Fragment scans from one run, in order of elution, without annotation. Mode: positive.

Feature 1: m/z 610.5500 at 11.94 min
283.2637 100
255.2370 17
359.1504 7
564.4720 6
575.3835 6
103.0741 6
245.1387 5
404.9245 5
513.3135 5
107.0561 5
403.1959 5
461.3220 5
509.3768 5
345.1386 4
284.2777 4
466.3596 4
556.4794 4
251.2038 4
256.2297 4
257.1551 4
454.4431 4
311.2835 4

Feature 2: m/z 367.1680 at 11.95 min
157.0198 100
109.1035 95
309.1834 94
332.2970 59
152.0592 57
162.0289 55
80.0249 51
142.9442 51
285.2193 51
142.9384 45
163.0753 45
266.1617 45
207.0974 43
349.2265 41
109.0972 40
94.0311 39
207.1571 39
249.1376 39
352.1403 39
285.0971 35
285.1385 35
293.1681 35

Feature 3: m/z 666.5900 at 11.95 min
283.2631 100
309.2797 30
284.2633 13
310.2777 7
645.7653 6
214.0559 6
310.2917 5
538.3470 5
309.1759 5
252.2059 5
594.3667 5
598.4100 5
113.0568 5
505.3318 4
521.1791 4
631.3300 4
138.0928 4
383.1625 4
623.3450 4
281.1718 4
281.2463 4
238.1969 4

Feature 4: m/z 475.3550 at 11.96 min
429.3439 100
247.1379 93
435.3071 64
361.9165 61
304.2551 54
304.2046 51
310.0707 51
153.1038 46
209.0833 42
309.6714 42
435.1570 41
458.3594 41
362.9502 39
417.0683 37
242.0861 36
281.1781 36
257.2239 34
315.9962 34
434.1109 34
440.3170 34
203.0438 32
271.1416 32

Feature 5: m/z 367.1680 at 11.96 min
349.2007 100
124.0512 85
205.1944 85
321.1725 79
350.2092 70
228.0957 66
275.2803 64
101.0457 60
349.1724 57
94.0463 53
269.0463 53
125.0938 51
151.9448 51
123.0830 45
203.1502 45
280.2131 45
155.0789 43
326.1635 43
97.0682 42
201.1279 42
209.1450 42
109.0997 38

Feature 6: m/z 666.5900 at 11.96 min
283.2632 100
309.2858 67
283.2878 18
545.3677 13
103.0394 13
488.3455 13
465.3054 12
309.2710 12
233.1796 11
457.9124 9
505.3369 9
310.2788 8
79.0538 8
557.8283 8
566.3564 8
210.1568 8
613.5580 8
391.2658 7
83.0857 7
385.8755 7
552.5093 7
609.3950 7

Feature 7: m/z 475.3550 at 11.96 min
435.2938 100
219.2207 64
450.7610 64
286.1235 50
388.7351 49
394.1620 43
435.1972 43
418.1478 40
327.9776 37
348.1935 37
439.3338 37
193.1472 36
209.1579 36
391.2991 36
332.3056 34
367.1868 34
385.2780 34
128.1076 33
434.2610 33
175.0155 31
97.0572 30
151.0986 30

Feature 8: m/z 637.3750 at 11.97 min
117.0953 100
551.2445 95
519.3638 91
283.2465 73
410.9465 68
620.4609 61
606.3918 59
221.1076 57
127.0780 55
265.2538 55
390.2619 55
615.9274 55
241.1537 50
451.2445 50
522.2168 50
157.1042 48
185.1283 48
315.1895 48
407.3983 48
509.1911 48
145.0166 45
312.2896 45

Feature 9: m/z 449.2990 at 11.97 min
368.1942 100
367.1936 93
142.9390 54
214.2638 49
313.2844 48
361.2802 45
332.8181 43
409.2090 43
113.0911 39
177.1614 36
409.1926 35
188.0320 30
241.0681 30
109.0719 29
365.2653 29
203.1867 27
366.2681 27
388.1165 27
339.2443 26
395.1776 26
143.1056 25
285.1235 25

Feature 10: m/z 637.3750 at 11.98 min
115.0741 100
463.2983 88
505.3697 88
619.5315 74
285.2366 68
367.1457 68
117.0904 65
512.9897 65
186.0565 62
285.2756 62
401.1726 62
599.3391 62
449.0031 59
317.2392 56
381.1348 56
535.5251 56
581.2272 56
277.1432 53
427.2867 53
469.9957 53

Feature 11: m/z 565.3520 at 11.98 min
413.9247 100
441.8082 66
442.8022 63
199.1853 59
267.2660 56
115.0826 47
225.0611 44
465.3074 43
384.2028 41
524.3838 40
471.8706 37
524.3501 37
525.3771 37
279.1798 34
299.3490 34
427.1544 34
195.1321 31
265.1179 30
372.2216 30
93.0714 29
340.0445 29
441.7900 29

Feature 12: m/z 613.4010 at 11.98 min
613.4083 100
117.0888 20
559.0432 11
553.3354 8
468.2090 7
457.3285 7
233.1873 7
415.2569 6
88.0290 6
235.1016 6
265.1657 6
444.1822 6
555.2217 6
504.4103 6
568.3073 6
133.0900 6
363.2780 6
372.2609 6
437.2531 6
440.3217 6
439.3007 5
533.8077 5

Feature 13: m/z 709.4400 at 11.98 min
709.4490 100
205.1927 5
408.7626 5
663.4352 4
590.3859 4
617.4448 4
213.1152 4
311.2886 4
498.9972 4
400.3644 4
447.1214 4
692.4559 4
693.4838 4
419.8109 3
666.5591 3
153.0959 3
74.0957 3
346.9897 3
271.0361 3
579.3659 3
593.4464 3
535.3569 2

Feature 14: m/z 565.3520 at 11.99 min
106.0786 100
549.0246 71
341.2686 65
442.8089 63
225.0803 62
517.3287 59
142.0816 52
147.0666 49
259.9419 49
109.1019 48
472.1651 44
546.3412 43
269.8729 41
443.7989 40
519.4359 40
107.0853 38
177.0839 38
210.1529 38
247.0637 38
402.3421 38
507.3898 38
524.2524 38

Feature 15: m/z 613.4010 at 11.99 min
613.4074 100
508.3450 13
567.4972 12
223.0608 10
243.0661 9
180.0868 9
554.9550 8
281.0574 7
342.8918 7
368.2035 7
389.1435 7
133.0931 7
431.3752 7
576.4451 7
412.2581 6
226.1599 6
226.9447 6
367.1960 6
224.9699 6
308.9823 6
577.3584 6
258.9309 5

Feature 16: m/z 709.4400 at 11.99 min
413.1393 100
311.2975 98
454.2262 72
665.0958 72
95.0886 67
674.4872 65
497.4737 63
236.9732 57
569.2423 54
651.4189 54
401.9442 52
475.4027 52
580.2239 52
608.3732 48
343.2104 46
505.3310 46
532.3008 46
535.2884 46
233.1437 43
273.1752 43
328.6550 43
544.3057 43

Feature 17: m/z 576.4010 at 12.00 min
292.2006 100
287.2488 47
292.1877 45
365.2324 45
478.3674 37
429.4654 33
492.3373 31
110.1022 27
231.0862 27
400.7910 27
210.1568 26
558.3922 24
216.0847 23
531.0831 23
164.1584 21
238.1580 20
324.9502 20
473.3179 20
477.4158 20
505.2804 20
536.3397 20
558.2928 20

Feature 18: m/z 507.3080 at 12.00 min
341.2333 100
99.1193 65
327.2578 50
363.2306 34
400.9969 32
301.1454 27
181.0839 24
127.1091 24
363.2074 24
402.9914 24
291.0846 22
364.2239 19
373.2790 19
435.2902 18
489.3445 17
361.2382 17
239.0899 16
164.1561 15
256.1562 15
322.2750 15
490.4060 14
261.2388 14

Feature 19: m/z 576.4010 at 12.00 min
292.1999 100
232.0384 35
267.0027 35
419.3274 34
262.1967 28
81.0686 27
97.1042 26
473.4210 26
519.3276 25
559.4652 25
85.0989 24
402.3470 24
328.2704 23
369.2669 23
518.1890 23
248.8131 22
263.2380 22
345.3224 22
409.3098 22
445.3192 22
292.1815 21
549.2680 21

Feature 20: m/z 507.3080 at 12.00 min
327.2557 100
181.0830 70
327.2726 48
328.2682 44
243.1433 44
342.2418 40
283.1907 30
363.2142 25
404.8078 25
367.1903 25
142.9446 24
463.3315 23
416.3654 22
426.2502 21
449.3731 20
107.0535 19
472.3969 18
357.0867 17
254.2915 17
363.3137 17
400.9805 16
401.9979 16

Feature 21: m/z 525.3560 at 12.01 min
525.3570 100
485.3510 27
409.2021 12
133.0849 11
487.4169 10
389.3350 10
87.0438 10
112.0868 10
254.2835 10
347.1821 9
490.3797 8
259.2559 8
129.0557 7
266.9133 7
405.2904 7
123.0290 7
127.1386 7
369.2881 6
279.2312 6
117.0958 6
282.1487 6
341.3102 6

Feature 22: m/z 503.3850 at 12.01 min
503.3797 100
445.3698 76
463.3250 29
446.3659 28
462.3040 21
367.2053 19
375.3199 19
258.1786 14
167.0848 13
295.0851 13
337.9996 13
309.2689 12
128.0724 12
379.7917 12
402.2605 12
433.3683 12
444.3991 12
83.0456 11
389.3064 11
485.3899 10
500.3307 10
261.0297 10

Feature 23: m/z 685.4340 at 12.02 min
685.4372 100
239.0575 9
281.1274 6
409.2486 6
399.7765 5
547.3649 4
426.7695 4
634.0151 4
237.1561 4
381.2307 4
409.8065 4
645.2355 4
458.2617 3
603.9379 3
611.4322 3
210.9501 3
305.2059 3
341.0166 3
347.1841 3
381.2946 3
657.3666 3
133.0821 3

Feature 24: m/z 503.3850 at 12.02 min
445.3689 100
309.2894 51
367.1990 48
222.1588 46
446.3741 45
476.2623 26
485.3462 26
166.0894 23
361.1764 23
111.0511 22
411.1323 22
467.3601 22
277.1421 20
447.3221 20
249.1999 19
485.4043 18
486.3979 18
219.1709 17
384.3059 16
153.0928 16
463.3178 16
177.1038 15

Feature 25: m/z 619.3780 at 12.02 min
619.3787 100
597.4024 61
583.3799 39
283.2179 26
584.3981 21
597.9044 18
583.9037 17
503.4095 13
236.2034 11
275.0921 10
524.8354 10
203.0946 9
179.1484 8
235.1256 8
280.1615 8
259.1166 8
555.4368 8
601.6069 8
504.4052 7
459.1524 7
526.6017 7
456.3379 7

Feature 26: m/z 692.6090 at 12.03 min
692.6110 100
309.2824 66
208.1398 32
309.2693 27
352.9143 17
207.1005 16
675.5946 14
675.2746 13
595.5034 13
669.4175 13
307.2657 12
657.5162 11
605.3910 10
384.3409 10
629.3943 10
121.1036 9
378.3193 9
421.1254 9
569.4983 9
681.4440 9
171.1147 9
310.2808 9

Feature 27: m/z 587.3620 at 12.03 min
587.3557 100
430.9514 63
549.3757 56
419.2372 55
283.2343 52
229.0432 38
341.2083 38
380.2726 35
235.0865 33
430.2978 30
179.0956 27
303.1456 27
87.0479 26
120.0836 26
185.1186 26
346.2766 26
347.0525 26
428.2290 26
469.4079 26
529.4374 26
545.3430 26
101.0571 26

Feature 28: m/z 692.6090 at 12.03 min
692.6135 100
309.2764 25
613.3041 15
663.3717 15
310.2797 9
565.3982 8
86.0680 8
163.1516 8
397.3455 7
316.2297 6
413.8588 6
657.4800 6
96.0834 6
377.2096 6
637.1564 5
352.2788 5
578.3839 5
614.2310 5
690.9341 5
577.4140 5
104.1056 5
419.2311 5

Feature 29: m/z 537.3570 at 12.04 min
496.2918 100
225.1087 84
497.2950 52
520.4031 47
519.3246 41
496.3111 34
212.8453 29
389.2516 28
155.1523 24
359.2067 23
384.2040 22
527.3347 22
406.3136 22
256.1462 20
498.4585 20
270.1353 18
341.1954 18
445.2254 18
167.0645 17
267.1325 17
335.2612 17
450.1835 17

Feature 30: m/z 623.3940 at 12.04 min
477.3638 100
477.3240 91
222.1463 64
377.2383 60
297.2849 59
498.3222 52
437.2242 48
582.3431 48
505.9304 45
219.0994 43
336.2841 43
539.3973 43
611.5775 41
172.1064 40
349.2294 40
524.9297 40
531.0742 40
570.8744 40
210.1590 38
307.1795 38
376.1080 36
147.0050 34

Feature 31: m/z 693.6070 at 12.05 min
693.5986 100
621.4026 63
309.2996 42
429.8253 31
310.2917 28
537.3444 25
292.1697 24
552.5193 24
675.6185 24
546.3715 20
235.1669 20
97.0999 19
635.4658 19
169.0886 18
675.7661 17
318.8152 16
201.0880 16
227.1339 16
438.2570 16
559.3583 16
568.1440 16
569.4494 16

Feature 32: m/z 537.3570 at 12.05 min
496.2955 100
497.2979 23
349.2393 15
496.3224 13
448.3062 13
225.1120 11
225.1272 11
239.1661 8
528.1821 8
437.9580 8
497.3226 8
342.2019 8
196.0810 7
196.0981 7
281.1400 7
211.0902 7
452.1438 7
501.3048 7
240.1730 6
197.1159 6
291.1537 6
57.0317 5

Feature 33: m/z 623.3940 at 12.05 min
243.1440 100
505.3363 73
535.3585 70
420.3298 68
477.3591 55
283.2637 45
369.1307 45
505.4044 43
542.9417 43
117.0887 42
273.1586 42
351.7170 42
600.7700 42
455.1368 40
590.3859 40
359.2526 38
367.1771 38
551.8559 38
159.1277 37
438.3576 37
557.3832 37
265.1624 35

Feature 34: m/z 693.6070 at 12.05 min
693.6107 100
204.1522 9
634.0502 8
437.2782 7
635.4625 7
355.2556 6
606.7124 6
398.3494 6
451.2767 6
502.2853 5
213.0636 5
308.2585 5
250.0615 5
308.8413 5
437.1818 5
309.2833 5
311.2908 5
592.4359 5
675.5015 5
422.3513 4
140.0672 4
329.2095 4

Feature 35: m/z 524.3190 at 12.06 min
483.3814 100
266.2583 89
488.4225 83
124.0882 78
334.1237 63
341.3057 61
460.9374 61
133.0861 57
240.2757 57
104.0818 54
401.1289 52
214.9684 48
250.2088 48
442.9617 48
175.0734 46
185.0819 46
241.1109 46
285.1373 46
79.0535 43
139.0775 43
265.1067 43
341.2919 43

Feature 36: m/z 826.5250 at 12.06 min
826.5303 100
583.4440 7
501.3497 7
809.5782 7
484.3187 7
706.4866 7
675.3255 6
790.4904 5
399.4070 5
684.4351 5
745.9440 5
310.0563 5
504.0226 5
622.4737 5
781.2415 5

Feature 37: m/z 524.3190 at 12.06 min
524.3256 100
139.0874 44
285.1693 38
413.2030 36
125.0973 30
450.3272 30
367.2763 25
418.2904 25
245.1583 23
419.0654 19
277.2284 19
242.0964 17
432.2947 17
484.3166 17
265.8914 16
245.1910 15
341.3050 15
465.3326 15
143.0502 15
203.1371 15
483.3501 15
117.0732 14

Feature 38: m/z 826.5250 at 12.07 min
826.5245 100
390.0934 12
355.2658 11
718.9701 10
583.9006 9
816.4643 8
359.0367 7
410.1834 7
425.3134 6
481.3183 6
509.2193 6
599.3833 6
203.0408 6
287.0570 6
292.8522 6
498.2990 5
213.1130 5
321.2308 5
458.9269 5
509.4772 5
518.3177 5
710.3907 5

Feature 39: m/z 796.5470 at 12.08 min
796.5569 100
227.0317 10
323.1362 5
301.1072 5
629.3828 4
492.2740 4
679.8651 3
343.6863 3
714.9600 3
303.1442 3
565.3503 3
637.3513 3
300.1801 2
603.9951 2
668.3663 2
779.5363 2
370.0957 2
693.5108 2
368.2501 2
409.2892 2
521.2928 2
711.4044 2

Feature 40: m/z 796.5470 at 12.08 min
487.2597 100
759.5005 97
778.5435 97
267.1320 86
619.3919 83
751.4048 83
144.0929 79
373.0733 79
385.1729 79
711.3837 79
376.0351 76
574.3184 76
716.5563 76
503.6523 69
714.3502 69
668.6143 66
764.3400 66
779.5746 66
601.1586 62
639.5364 62
668.8928 62
695.3640 62

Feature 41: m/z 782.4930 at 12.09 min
782.4976 100
720.5259 4
89.0600 4
507.1111 3
777.0534 3
755.5228 3
498.3247 3
263.0984 2
245.0461 2
259.2229 2
556.2056 2
592.4670 2
354.1597 2
465.2165 2
287.1666 2
529.3248 2
594.3306 2
596.3839 2
184.0706 2
497.1513 2
709.3986 2
768.0326 2

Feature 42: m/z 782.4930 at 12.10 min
378.2437 100
765.6298 46
490.0095 42
577.3279 41
637.5270 37
511.8205 31
725.3738 31
329.1580 30
667.5327 30
702.4424 30
135.1205 26
215.0908 26
577.4140 26
655.2980 26
511.8953 25
555.3552 25
576.3738 25
662.1478 25
254.7737 24
529.1710 24
553.3695 24
660.9172 24

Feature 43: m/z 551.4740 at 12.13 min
215.0907 100
535.3907 48
85.1053 38
352.2517 36
81.0721 25
351.2737 25
367.7020 22
472.3916 22
285.2528 20
385.2833 20
493.2828 19
205.1969 18
486.3127 18
507.3030 18
207.0931 17
546.4960 17
210.1132 16
251.1987 16
266.1409 16
534.3583 16
173.0952 15
180.1867 15

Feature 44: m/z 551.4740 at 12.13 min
215.0949 100
215.0877 79
215.1050 74
101.0624 68
266.1396 58
337.2351 53
551.4729 52
533.3716 47
511.3416 47
183.1784 42
283.1500 42
512.0043 37
123.1212 34
489.4278 34
490.3945 33
228.2580 30
109.1002 29
81.0657 28
95.0858 28
312.1431 28
471.0300 28
81.0719 25

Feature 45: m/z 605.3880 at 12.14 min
605.3969 100
415.3775 12
195.0428 7
564.9553 6
489.3922 6
279.1407 6
354.2990 5
137.1330 5
530.3063 5
588.4666 5
266.1371 5
429.1906 5
157.0736 5
437.2137 5
503.3528 5
538.8609 5
117.0884 4
175.1038 4
310.9843 4
318.8383 4
449.4037 4
463.3075 4

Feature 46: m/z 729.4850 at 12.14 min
729.4887 100
683.9431 15
725.7037 13
700.9520 11
618.7187 10
471.0932 9
322.2877 9
559.3411 9
491.0731 8
559.3704 8
711.7340 8
419.3057 8
562.3270 8
610.7495 8
303.0974 7
502.3251 7
671.5313 7
672.9459 7
673.4554 7
682.4444 7

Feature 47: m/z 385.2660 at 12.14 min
159.0679 100
344.2228 82
303.1547 80
159.1271 75
297.2497 59
203.1210 57
212.8780 57
326.1251 55
345.2144 55
175.1187 48
95.0817 45
129.0648 45
327.9541 45
96.9230 43
105.0678 43
241.0964 43
121.1023 41
141.0597 41
151.0175 41
301.2929 41
326.9612 41
329.2664 41

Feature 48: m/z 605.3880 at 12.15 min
217.1273 100
122.9313 70
293.2120 55
259.1672 47
458.3169 35
472.0943 35
601.5139 35
490.2390 32
569.4326 32
583.3913 32
180.1564 31
509.3633 31
388.2621 30
471.2421 30
523.9371 30
223.1330 29
354.3038 27
359.2813 27
476.7968 27
487.3851 27
521.1323 27
83.0519 26

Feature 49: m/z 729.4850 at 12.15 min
672.4505 100
248.1486 87
511.3709 72
677.4402 72
479.3172 70
693.5076 57
385.3069 55
569.2455 55
288.9922 53
446.3700 52
323.2775 48
355.0566 48
499.2094 48
693.5422 45
497.4058 43
137.1340 42
430.4296 38
648.9628 38
309.2446 37
392.1576 37
135.1123 33
330.1155 33

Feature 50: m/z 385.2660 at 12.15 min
378.3135 100
117.0751 76
243.1286 76
135.1222 70
254.0732 67
199.1510 62
105.0676 58
229.1548 58
368.3010 58
151.0810 56
196.1093 51
284.1342 49
311.1947 49
325.9765 49
327.3035 49
341.0204 49
181.1063 44
197.0080 42
227.0308 42
271.0813 42
171.1301 40
135.1163 35

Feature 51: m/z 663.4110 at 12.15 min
656.0914 100
165.1287 70
629.4214 64
495.3237 51
513.2028 47
181.0709 46
189.1013 40
611.4167 40
401.2735 37
561.3749 36
489.4236 34
215.1427 31
454.2176 30
149.1333 29
245.2279 29
303.0446 29
505.3533 29
589.4110 29
100.1173 27
484.3947 27
551.4082 27
589.3754 27

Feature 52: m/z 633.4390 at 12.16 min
633.4457 100
575.4982 9
456.3451 8
274.1984 7
615.4432 7
297.0510 7
477.3632 6
107.9614 6
249.0919 5
133.0849 5
433.2134 5
64.9790 4
89.0595 4
407.3321 4
179.0666 4
461.3617 4
503.3590 4
186.1223 4
307.1615 4
335.2113 4
196.0787 4
245.1542 4

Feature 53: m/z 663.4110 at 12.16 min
279.2141 100
533.3673 94
357.1901 88
337.6989 81
231.1642 79
193.0275 77
354.2184 71
545.6539 65
578.3903 63
365.8915 60
245.1880 58
451.3337 54
582.5146 54
646.3100 52
562.3707 50
399.2111 48
406.3017 46
545.3299 44
569.3506 44
607.8480 44
430.2982 42
629.3896 42

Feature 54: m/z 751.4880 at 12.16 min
751.4881 100
349.2033 19
717.4914 15
639.2435 11
742.9742 9
490.3286 8
667.0163 7
723.9645 7
219.1823 7
610.2693 7
604.3077 7
618.4022 7
565.2851 6
598.3411 6
684.4011 6
604.2787 6
606.3929 6
650.5240 6
671.2258 5
734.4425 5
521.3479 5
733.9065 5

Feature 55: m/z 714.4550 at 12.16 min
714.4479 100
678.4725 49
541.3858 24
682.3279 24
656.4493 18
585.3979 18
679.3998 17
693.9552 17
89.0564 16
414.2497 15
466.3689 14
205.1218 13
211.1276 13
473.2503 13
367.2029 12
528.9230 12
571.2768 12
651.4885 12
712.4617 12
648.9208 11
207.0625 11
679.4426 11

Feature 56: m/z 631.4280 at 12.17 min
590.9871 100
568.3337 84
583.8896 73
351.2564 55
415.3973 55
501.3535 47
376.3203 45
497.3360 45
569.4741 45
591.3937 45
137.0967 43
558.4062 41
73.0630 39
273.1002 39
276.0863 39
385.7851 39
453.6981 39
457.3422 37
492.2344 37
578.9461 37
109.0596 35
166.1634 35

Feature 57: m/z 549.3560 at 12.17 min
237.1163 100
549.3514 82
283.2744 42
165.0474 40
293.1432 39
419.2867 38
533.3577 31
289.1816 30
315.1991 26
473.4020 26
405.1607 25
431.3839 22
432.3447 22
460.0135 22
327.2382 21
450.7686 21
467.0976 21
335.1597 20
353.2571 20
531.4427 20
303.1924 19
313.2737 19

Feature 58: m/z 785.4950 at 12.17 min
785.5029 100
295.2111 18
581.5758 10
512.2816 8
177.1114 8
317.3393 7
301.2769 7
528.3800 6
184.0747 6
469.4051 6
723.6101 6
724.5981 6
438.2484 5
566.3319 5
570.0760 5
419.2491 5
643.8977 5
654.9199 5
707.4661 5
347.1616 5
669.4634 5
600.2333 5

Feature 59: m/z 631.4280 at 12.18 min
477.4136 100
569.4055 95
613.4418 90
457.2944 76
588.4178 71
215.1081 56
380.3367 56
410.3816 47
453.3305 47
464.3481 47
585.4030 44
149.0229 42
159.0807 42
531.3400 42
195.1415 41
371.2128 41
612.4653 39
233.9106 37
595.4193 36
604.3254 36
559.4487 34
134.0952 32

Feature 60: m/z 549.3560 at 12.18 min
237.1176 100
266.1390 86
332.9141 73
293.1405 69
205.0445 65
463.0148 65
277.1462 61
468.3484 57
151.0384 55
401.1512 53
468.3904 51
509.3061 51
131.1043 49
137.1318 49
138.9207 49
265.1807 47
238.1441 45
240.0758 45
391.3294 43
456.9600 43
95.0911 41
112.1144 41

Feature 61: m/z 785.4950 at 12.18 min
785.4976 100
692.4334 23
770.5715 20
650.9935 16
134.9666 14
387.1686 14
584.4056 14
622.8333 13
685.4052 13
361.1045 13
768.3859 13
651.5051 12
700.4274 12
250.0277 12
335.1889 12
411.8814 12
554.2955 12
693.3445 12
714.4628 12
751.3807 12
767.1915 12
349.1314 11

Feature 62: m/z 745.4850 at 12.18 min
593.2401 100
559.3654 98
663.4763 91
383.2217 68
395.2572 56
573.4818 56
195.0123 53
594.7746 53
573.4001 49
687.4823 49
568.3987 44
413.3864 42
728.4663 42
497.3910 40
101.0551 37
547.3417 37
683.4194 37
369.1293 35
453.3683 35
599.4675 35
685.5471 35
727.4537 35

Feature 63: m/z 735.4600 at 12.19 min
735.4641 100
651.2405 14
700.9892 14
699.3969 13
239.0742 8
477.2960 7
562.3680 7
697.4550 7
277.0142 6
606.8895 6
687.4573 6
463.3327 6
542.2828 6
436.2737 6
603.2142 6
700.4792 6
628.4765 5
672.3674 5
397.2023 5
690.6387 5
700.4175 5
313.2000 5

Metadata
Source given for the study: cover crops
Preparation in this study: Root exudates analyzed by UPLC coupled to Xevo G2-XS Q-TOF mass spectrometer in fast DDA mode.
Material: root exudate
Data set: CoverCrop RootExudates LCMS/MS DDA
